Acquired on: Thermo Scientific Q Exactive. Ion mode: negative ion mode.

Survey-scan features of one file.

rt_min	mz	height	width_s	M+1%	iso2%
5.17	118.975	3.9e4	81	-	-
5.19	148.906	1.5e5	49	-	-
5.19	94.951	1.0e5	10	-	-
5.19	105.038	1.0e5	120	-	-
5.19	157.997	8.4e4	10	-	-
5.19	242.176	5.2e4	40	-	-
5.19	305.114	4.2e4	24	-	-
5.22	224.165	5.9e4	27	-	-
5.22	346.090	5.5e4	53	-	-
5.24	146.908	3.2e5	72	-	-
5.24	147.946	1.6e5	53	-	-
5.24	119.035	3.8e4	24	-	-
5.29	283.083	1.1e5	27	-	-
5.29	94.951	9.3e4	19	-	-
5.29	176.983	8.4e4	67	-	-
5.29	158.125	8.1e4	22	-	-
5.29	149.944	7.7e4	52	-	-
5.29	157.998	7.5e4	22	-	-
5.32	95.010	9.6e4	24	-	-
5.32	147.032	6.2e4	62	-	-
5.32	149.043	5.4e4	98	-	-
5.34	147.066	8.1e4	41	-	-
5.39	224.803	1.5e5	47	-	-
5.39	226.801	5.8e4	44	-	-
5.41	125.899	2.1e5	77	-	-
5.41	146.966	1.4e5	53	-	-
5.41	74.962	5.6e4	16	-	-
5.41	121.944	5.1e4	15	-	-
5.44	119.947	1.5e5	18	-	-
5.44	286.912	6.5e4	13	-	-
5.46	210.931	3.1e5	18	-	-
5.46	209.934	7.8e4	19	-	-
5.49	252.978	8.3e4	15	-	-
5.49	97.040	4.5e4	127	-	-
5.51	250.981	2.0e5	16	-	-
5.51	246.056	6.6e4	19	-	-
5.51	137.986	6.0e4	31	-	-
5.51	171.830	4.1e4	21	-	-
5.54	329.152	2.9e5	18	19	32
5.54	138.019	2.6e5	214	-	-
5.54	327.077	1.8e5	43	12	-
5.54	312.908	1.4e5	21	19	41
5.54	206.082	7.3e4	44	-	-
5.54	207.047	6.1e4	45	-	-
5.54	227.023	5.6e4	13	-	-
5.54	150.886	5.1e4	21	-	-
5.54	234.048	4.4e4	18	-	-
5.56	203.034	2.2e5	15	-	-
5.56	223.029	1.7e5	18	-	-
5.56	205.031	7.0e4	13	-	-
5.59	173.004	3.3e5	10	-	-
5.59	225.026	1.6e5	15	-	-
5.59	171.832	9.9e4	22	-	-
5.59	210.033	4.8e4	15	-	-
5.59	188.955	3.8e4	15	-	-
5.61	167.836	2.9e5	25	-	-
5.61	169.833	2.5e5	22	-	-
5.61	130.996	2.2e5	21	-	-
5.61	278.975	1.1e5	13	-	-
5.61	323.011	7.2e4	13	-	-
5.61	275.981	6.8e4	13	-	-
5.61	240.054	5.6e4	15	-	-
5.61	152.883	5.1e4	21	-	-
5.61	212.031	4.5e4	16	-	-
5.64	128.999	3.2e5	21	-	-
5.64	276.978	2.7e5	13	-	-
5.64	136.891	2.1e5	19	-	-
5.64	135.894	8.2e4	18	-	-
5.64	97.965	5.2e4	22	-	-
5.64	110.899	4.7e4	48	-	-
5.64	173.829	3.8e4	22	-	-
5.66	329.922	1.2e5	16	-	-
5.66	144.035	1.0e5	59	-	-
5.66	108.902	7.3e4	42	-	-
5.68	116.004	1.7e5	58	-	-
5.68	118.001	1.1e5	54	-	-
5.68	146.032	6.8e4	48	-	-
5.68	214.028	5.1e4	27	-	-
5.68	174.964	4.6e4	55	-	-
5.79	158.871	1.7e5	72	-	-
5.81	171.056	1.7e5	42	-	-
5.84	235.120	4.8e4	32	-	-
5.84	303.104	4.1e4	34	-	-
5.86	226.004	6.0e4	71	-	-
5.86	158.126	3.8e4	28	-	-
5.86	200.931	3.8e4	51	-	-
5.89	169.007	8.5e4	64	-	-
5.89	160.868	8.2e4	81	-	-
5.89	162.866	4.6e4	59	-	-
5.91	123.949	1.9e5	15	-	-
5.91	301.107	1.4e5	30	14	-
5.91	222.010	8.9e4	82	-	-
5.91	171.004	8.6e4	91	-	-
5.91	172.048	4.2e4	92	-	-
5.94	224.007	1.3e5	71	-	-
6.01	335.125	8.1e4	30	-	-
6.04	170.051	6.9e4	97	-	-
6.06	160.869	4.5e4	90	-	-
6.06	236.033	4.5e4	25	-	-
6.09	371.101	5.5e4	27	-	-
